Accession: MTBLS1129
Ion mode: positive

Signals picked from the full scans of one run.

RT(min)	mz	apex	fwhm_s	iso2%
5.50	413.337	1.1e5	3	3
5.50	370.294	1.3e4	3	-
5.51	214.920	8.8e5	1	-
5.51	84.960	7.1e5	1	-
5.51	474.839	2.0e5	2	-
5.51	186.925	1.8e5	3	-
5.51	344.879	1.6e5	1	-
5.51	362.890	2.9e4	3	-
5.51	88.952	1.5e4	2	-
5.52	302.305	4.0e4	3	-
5.60	455.384	1.3e4	3	-
5.61	359.239	6.5e4	3	3
5.62	354.284	9.3e4	3	2
5.62	468.308	1.6e4	3	-
5.63	337.105	8.0e4	4	2
5.73	284.295	1.3e4	3	-
5.74	289.139	1.5e4	3	-
5.74	282.277	5.2e4	3	-
5.80	494.322	4.1e4	4	5
5.83	372.309	4.6e4	3	-
5.84	299.218	4.2e4	3	2
5.86	343.245	1.8e4	3	-
5.87	511.157	1.6e4	4	5
5.90	415.353	1.8e4	3	4
5.90	502.292	1.4e4	3	-
5.91	520.340	1.4e4	3	8
5.95	395.276	1.5e4	4	-
5.97	81.521	2.0e4	175	-
5.99	398.326	6.0e4	4	-
5.99	478.293	4.5e4	3	5
6.00	502.292	1.5e5	3	4
6.01	214.920	8.9e5	1	-
6.01	84.960	7.4e5	1	-
6.01	344.879	1.6e5	1	-
6.01	232.930	9.7e4	1	-
6.01	218.912	3.9e4	2	-
6.01	298.045	2.9e4	2	-
6.02	542.321	1.5e4	3	-
6.02	520.341	1.8e5	3	-
6.02	544.339	1.2e5	3	-
6.02	104.106	5.3e4	4	-
6.02	459.355	3.8e4	3	-
6.02	279.647	2.7e4	4	-
6.02	291.646	2.1e4	4	-
6.02	457.399	1.4e4	4	-
6.13	528.307	1.3e4	3	11
6.14	424.342	1.0e5	3	3
6.15	395.276	1.5e4	4	-
6.15	369.350	1.4e4	70	-
6.17	496.339	1.2e5	3	3
6.17	104.106	1.9e4	4	-
6.17	267.648	1.8e4	4	-
6.21	480.307	3.3e4	4	3
6.21	339.288	1.9e4	5	-
6.24	840.566	3.8e4	3	9
6.25	796.542	1.1e5	3	7
6.25	801.496	1.5e4	3	11
6.27	752.515	2.5e5	3	7
6.27	269.210	5.1e4	3	2
6.27	757.469	3.4e4	3	-
6.27	313.236	1.9e5	3	1
6.27	291.252	1.3e4	4	-
6.28	357.260	4.5e4	3	-
6.28	708.490	4.1e5	3	6
6.28	454.291	1.3e5	3	2
6.28	713.441	6.2e4	3	7
6.28	335.278	2.7e4	3	-
6.28	476.274	1.4e4	3	-
6.28	436.282	1.4e4	3	-
6.30	664.466	6.1e5	3	5
6.30	669.418	8.5e4	3	5
6.30	664.724	2.2e4	3	-
6.30	647.435	1.3e4	4	-
6.31	496.339	2.0e6	3	2
6.31	518.322	2.6e5	3	2
6.31	267.648	2.0e5	3	-
6.31	496.567	8.6e4	3	-
6.31	580.292	6.7e4	3	-
6.31	309.624	2.4e4	4	-
6.31	276.654	2.2e4	4	-
6.31	515.313	1.9e4	2	-
6.31	478.328	1.5e4	4	-
6.31	597.282	1.5e4	2	-
6.32	620.690	3.5e4	3	-
6.32	496.740	2.7e4	3	-
6.32	603.408	1.8e4	4	-
6.32	620.435	8.2e5	4	4
6.32	625.394	1.1e5	3	5
6.32	104.106	1.0e5	5	-
6.33	559.382	2.3e4	4	-
6.34	576.409	8.5e5	3	4
6.34	581.367	1.3e5	4	4
6.34	576.655	3.7e4	3	-
6.34	597.339	1.4e4	3	12
6.34	522.355	4.4e4	3	-
6.35	532.387	7.1e5	3	3
6.35	537.342	1.7e5	4	3
6.35	515.359	2.9e4	3	-
6.35	532.618	2.7e4	3	-
6.36	553.313	1.4e4	4	-
6.37	488.357	3.9e5	4	3
6.37	471.330	3.4e4	4	-
6.37	488.583	1.4e4	3	-
6.37	493.312	2.4e5	4	3
6.37	421.233	3.4e4	4	-
6.37	402.355	2.6e4	3	3
6.37	472.359	1.5e4	4	6
6.37	118.065	1.4e4	162	-
6.38	449.289	2.5e5	4	3
6.38	444.332	1.8e5	4	3
6.38	427.306	4.2e4	4	-
6.38	405.261	2.6e5	4	2
6.39	400.341	3.3e5	3	-
6.39	361.235	1.5e5	4	2
6.39	383.278	2.7e4	4	-
6.39	332.331	3.3e4	3	3
6.39	317.209	1.9e4	4	-
6.44	259.631	2.4e4	4	-
6.45	480.310	3.4e5	3	2
6.45	502.288	3.0e4	3	-
6.45	518.256	2.3e4	3	-
6.45	475.213	1.9e4	4	-
6.45	462.297	1.7e4	4	-
6.45	339.288	1.9e4	6	-
6.47	544.337	1.2e5	3	4
6.47	440.310	2.1e4	4	-
6.47	522.355	7.3e5	3	-
6.47	280.657	7.6e4	3	-
6.47	522.589	3.3e4	3	-
6.47	606.307	2.4e4	3	6
6.48	438.297	3.8e5	4	-
6.48	104.106	7.3e4	5	-
6.48	372.348	3.8e4	4	2
6.48	238.627	1.9e4	4	-
6.48	460.278	2.3e4	4	-
6.48	448.340	1.7e4	3	-
6.48	476.243	1.5e4	4	-
6.49	426.359	7.4e5	4	2
6.49	426.566	3.5e4	3	-
6.49	482.361	3.1e4	4	3
6.49	524.297	2.7e4	6	4
6.50	530.325	3.9e4	4	-
6.51	214.920	8.7e5	1	-
6.51	84.960	7.0e5	1	-
6.52	572.368	1.3e4	3	-
6.56	383.206	1.5e5	3	2
6.56	411.093	1.4e4	3	22
6.60	452.373	3.7e4	3	4
6.62	464.315	1.2e5	4	4
6.64	508.376	1.6e4	4	-
6.64	548.369	1.4e4	4	6
6.65	358.367	5.8e4	3	4
6.68	510.354	2.4e4	4	-
6.68	368.352	1.3e4	3	-
6.70	349.295	1.4e4	4	-
6.71	327.252	2.7e5	3	1
6.71	283.223	6.4e4	4	2
6.71	371.275	3.0e4	3	-
6.72	305.269	2.2e4	3	5
6.77	590.426	1.3e4	4	7
6.85	452.312	1.4e4	4	-
6.87	430.386	2.5e4	3	-
6.88	428.373	2.6e5	3	-
6.88	482.322	2.8e4	4	4
6.88	341.304	2.0e4	4	-
6.91	524.371	6.0e4	3	3
6.93	454.390	1.4e5	3	3
6.97	400.378	3.6e4	3	3
7.01	214.920	8.1e5	1	-
7.01	84.960	6.5e5	1	-
7.01	232.930	9.1e4	1	-
7.01	298.046	2.5e4	2	-
7.02	425.215	9.8e4	3	-
7.03	477.227	1.4e4	4	-
7.03	482.326	9.1e5	4	2
7.03	504.307	9.5e4	4	-
7.03	464.315	5.3e4	4	3
7.03	341.304	4.0e4	4	-
7.03	482.547	3.8e4	3	-
7.03	260.641	3.6e4	3	-
7.03	520.272	3.2e4	4	-
7.04	713.376	1.4e4	3	11
7.05	546.353	3.3e5	3	3
7.05	562.325	1.4e4	3	12
7.06	524.372	1.5e6	3	2
7.06	281.662	7.0e4	4	-
7.06	524.603	6.1e4	3	-
7.06	608.324	2.8e4	4	6
7.06	524.785	1.4e4	3	-
7.06	487.278	1.3e4	3	-
7.06	104.106	8.5e4	5	-
7.16	550.386	2.2e4	4	5
7.17	399.769	1.4e4	67	-
7.23	466.328	3.7e5	3	-
7.23	488.309	2.9e4	2	-
7.24	468.341	3.4e4	4	4
7.26	510.391	1.7e4	3	-
7.27	485.113	1.9e4	3	28
7.27	456.404	3.5e4	3	5
7.29	279.233	1.5e4	3	-
7.30	482.419	2.2e4	4	-
7.32	197.172	1.4e4	289	-
7.33	377.265	1.9e4	3	-
7.33	337.273	1.7e4	4	-
7.33	263.237	1.6e4	3	-
7.33	439.236	1.6e4	3	-
7.46	367.190	1.7e4	3	19
7.47	329.247	3.5e4	3	-
7.50	256.263	1.4e4	5	-
7.51	84.961	6.0e5	1	-
7.55	237.219	1.5e4	4	-
7.56	735.397	1.6e5	2	11
7.56	719.425	8.1e5	3	7
7.56	742.500	6.4e4	2	-
7.56	719.694	3.3e4	2	-
7.57	714.467	3.5e4	3	9
7.57	473.192	2.2e4	3	6
7.58	717.409	6.9e5	3	-
7.58	733.380	6.5e4	3	-
7.58	740.483	3.7e4	3	-
7.58	717.683	2.1e4	2	-
7.59	305.248	6.5e5	3	1
7.59	361.165	7.6e4	3	36
7.59	343.194	7.3e4	3	-
7.59	287.236	5.5e4	3	2
7.59	349.211	3.8e4	3	-
7.59	259.170	3.4e4	3	-
7.59	269.227	1.8e4	3	-
7.60	270.279	2.7e4	3	-
7.61	715.393	2.2e5	2	-
7.61	731.365	1.5e4	3	-
7.62	282.277	3.4e4	4	-
7.65	368.426	5.8e4	4	3
7.66	331.262	3.4e4	3	-
7.69	263.237	9.6e4	3	-
7.69	245.227	2.4e4	3	-
7.69	319.195	1.5e4	3	-
7.69	337.168	8.4e4	3	33
7.73	730.537	4.1e4	38	-
7.74	485.359	5.6e4	3	4
7.74	313.273	2.1e4	3	-
7.74	427.357	1.7e4	3	-
7.80	282.222	3.9e4	3	-
7.81	488.357	3.4e4	80	-
7.83	339.288	3.6e4	3	-
7.83	357.299	2.1e4	3	-
7.83	379.281	1.8e4	3	-
7.83	265.253	1.5e4	3	-
7.84	512.501	2.5e4	3	5
7.88	90.507	3.3e4	28	-
7.89	98.961	1.6e4	95	-
7.89	141.983	3.7e4	27	-
7.91	703.572	1.2e5	49	-
7.91	139.987	1.1e5	33	-
7.91	140.997	1.3e4	102	-
7.94	798.539	2.0e4	35	-
7.95	867.541	2.3e4	33	-
7.95	184.985	1.6e4	30	39
7.98	494.361	1.7e4	4	-
7.99	698.528	2.7e4	12	-
8.01	125.986	2.2e4	1	-
8.01	675.542	1.0e5	11	7
8.01	697.523	8.3e4	13	-
8.01	746.597	1.4e4	49	-
8.02	760.586	6.4e5	47	-
8.02	786.600	1.6e5	50	16
8.02	758.567	1.2e5	46	-
8.02	760.867	1.8e4	41	-
8.02	194.153	1.5e4	133	-
8.02	184.072	1.5e4	55	-
8.03	406.329	1.1e5	6	3
8.03	338.342	7.7e4	4	2
8.05	279.092	2.3e4	93	-
8.07	762.590	4.1e4	48	-
8.07	756.551	1.2e5	36	-
8.08	705.587	3.4e4	43	-
8.08	540.534	1.6e4	3	6
8.09	395.219	2.0e4	3	36
8.11	701.556	4.0e4	12	-
8.12	198.185	6.2e4	108	-
8.14	850.551	2.8e4	7	11
8.15	782.565	9.6e5	27	12
8.15	808.582	4.0e5	12	16
8.15	804.549	2.2e5	17	-
8.15	780.551	1.8e5	7	-
8.15	830.566	1.4e5	6	25
8.15	725.554	1.4e5	32	-
8.15	778.534	1.3e5	7	-
8.15	806.564	1.0e5	35	-
8.15	723.538	6.2e4	7	-
8.15	727.568	4.9e4	15	7
8.15	752.521	4.5e4	32	-
8.15	782.851	4.0e4	8	-
8.15	754.533	3.7e4	7	-
8.15	828.549	3.3e4	27	-
8.15	537.339	3.1e4	45	-
8.15	768.577	2.5e4	8	27
8.15	625.390	1.7e4	20	-
8.15	581.365	2.5e4	30	-
8.15	834.596	1.9e4	14	-
8.15	766.543	1.5e4	22	-
8.19	196.171	2.0e5	89	-
8.20	197.172	2.1e4	90	-
8.21	310.309	2.1e5	3	2
8.23	284.295	2.7e4	4	-
8.23	473.300	2.1e4	3	4
8.23	451.317	1.9e4	3	-
8.26	548.376	3.5e4	3	10
8.27	494.565	2.0e4	3	5
8.29	744.556	1.9e4	15	-
8.29	336.326	2.9e4	3	-
8.48	522.596	2.3e4	4	6
8.48	708.505	2.3e4	10	9
8.48	663.452	2.8e4	10	-
8.48	688.532	2.1e4	4	11
8.50	644.507	2.5e4	4	7
8.50	649.463	1.7e4	4	7
8.51	209.204	2.1e4	2	-
8.52	605.437	2.9e4	4	-
8.52	600.482	2.5e4	4	7
8.52	561.412	3.2e4	4	-
8.52	556.456	2.1e4	4	7
8.53	517.386	2.2e4	4	5
8.54	766.569	1.3e4	15	-
8.59	391.283	6.5e4	3	-
8.60	413.266	3.5e5	3	2
8.65	784.581	1.2e5	15	-
8.65	806.564	5.9e4	12	-
8.66	234.040	1.9e4	149	-
8.66	754.534	2.9e4	10	-
8.67	759.571	4.0e4	45	-
8.68	732.554	6.4e4	16	-
8.70	733.556	2.4e4	15	-
8.75	338.342	1.1e6	3	1
8.75	338.673	1.6e4	2	-
8.76	321.316	2.5e4	3	3
8.92	520.509	1.9e4	7	-
9.00	284.296	1.6e4	3	-
9.14	149.931	1.4e4	71	-
9.26	147.931	1.4e4	62	-
9.46	429.373	4.5e4	3	4
9.50	209.203	1.9e4	2	-
9.50	332.335	1.4e4	2	-
9.56	553.390	1.0e5	3	7
9.56	531.409	4.7e4	3	-
9.56	532.405	1.4e4	2	-
10.00	304.304	3.9e4	2	-
10.00	209.204	2.2e4	1	-
10.01	808.580	1.7e4	27	-
10.01	786.598	1.7e4	26	-
10.02	125.084	1.8e4	141	-
10.22	429.373	1.4e4	4	-
10.51	111.092	1.5e4	4	-
10.52	125.088	2.3e4	6	-
10.53	124.088	3.2e5	6	-
10.56	102.128	7.9e4	6	-
10.58	217.107	1.5e4	5	-
10.58	144.984	2.1e6	2	47
10.58	103.956	1.2e6	2	44
10.58	493.312	7.7e4	3	3
10.58	537.340	6.7e4	3	-
10.58	449.289	6.5e4	3	3
10.58	405.261	4.5e4	3	-
10.58	147.103	4.3e4	1	-
10.58	106.059	3.0e4	1	-
10.58	413.266	2.7e4	3	-
10.58	145.263	1.5e4	1	-
10.58	121.966	1.5e4	2	-
10.58	361.234	1.5e4	3	-
10.58	359.242	1.3e4	3	-
10.59	581.367	5.7e4	3	5
10.59	625.391	3.8e4	2	6
10.59	226.952	3.6e4	2	-
10.59	118.124	2.7e4	5	-
10.59	261.130	2.2e4	3	-
10.59	165.113	2.2e4	2	-
10.59	669.416	2.0e4	2	8
10.59	850.552	7.2e5	1	8
10.59	876.569	3.7e5	1	16
10.59	848.538	1.5e5	1	-
10.59	247.167	8.4e4	1	-
10.59	874.553	5.2e4	1	-
10.59	430.913	4.0e4	1	-
10.59	783.071	3.5e4	1	-
10.59	305.158	2.8e4	2	-
10.59	362.925	2.3e4	2	-
10.59	566.889	1.6e4	1	-
10.59	702.861	1.6e4	1	-
10.59	498.900	1.6e4	1	-
10.59	634.876	1.3e4	1	-
10.60	782.565	2.5e6	2	-
10.60	808.582	1.7e6	2	29
10.60	780.551	9.1e5	2	-
10.60	725.554	8.1e5	1	9
10.60	139.989	3.5e5	4	-
10.60	798.541	1.9e5	1	-
10.60	754.537	1.7e5	2	-
10.60	141.984	1.4e5	3	-
10.60	768.567	1.2e5	2	-
10.60	824.550	1.2e5	1	-
